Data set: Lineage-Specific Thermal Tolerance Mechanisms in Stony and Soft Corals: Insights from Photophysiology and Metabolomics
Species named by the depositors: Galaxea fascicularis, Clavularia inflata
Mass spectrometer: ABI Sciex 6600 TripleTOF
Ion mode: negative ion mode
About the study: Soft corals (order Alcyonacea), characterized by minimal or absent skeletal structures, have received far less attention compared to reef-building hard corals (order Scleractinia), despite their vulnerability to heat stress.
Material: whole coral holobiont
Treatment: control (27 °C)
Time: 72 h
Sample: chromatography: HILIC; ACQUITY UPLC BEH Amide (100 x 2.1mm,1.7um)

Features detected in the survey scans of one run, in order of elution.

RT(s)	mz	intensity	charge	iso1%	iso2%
164	919.520	1.4e6	1	57	-
164	155.046	9.4e5	-	-	-
164	204.825	9.2e5	-	-	-
164	336.043	7.8e5	-	-	-
164	537.452	7.3e5	-	-	-
165	923.551	3.4e6	1	59	-
165	483.309	2.9e6	-	-	-
165	921.534	2.2e6	1	51	-
165	1007.514	1.9e6	1	69	-
165	723.299	8.4e5	-	-	-
165	984.517	8.1e5	-	-	-
165	502.245	8.0e5	-	-	-
165	523.437	7.3e5	-	-	-
166	246.021	1.2e7	1	7	35
166	1023.510	1.9e6	1	61	-
166	110.899	1.2e6	-	-	-
166	981.497	1.0e6	1	57	-
166	264.056	7.7e5	-	-	-
166	897.533	7.0e5	-	-	-
166	197.808	5.2e6	-	-	-
166	157.908	5.0e6	1	11	23
166	469.294	4.8e6	-	-	-
166	195.811	3.4e6	-	-	-
166	1025.523	2.6e6	1	62	36
166	199.805	2.3e6	-	-	-
166	335.223	2.1e6	-	-	-
166	340.115	1.1e6	-	-	-
166	710.454	9.8e5	-	-	-
166	660.461	8.2e5	-	-	-
166	291.233	6.6e5	-	-	-
167	91.030	8.3e6	-	-	-
167	535.162	7.4e5	-	-	-
168	593.256	2.3e6	-	-	-
168	657.140	1.6e6	-	-	-
168	997.491	8.4e5	-	-	-
168	191.046	8.4e5	-	-	-
168	363.983	7.4e5	-	-	-
168	243.062	8.6e6	1	13	-
168	417.152	4.2e6	1	20	-
168	999.507	1.5e6	1	60	59
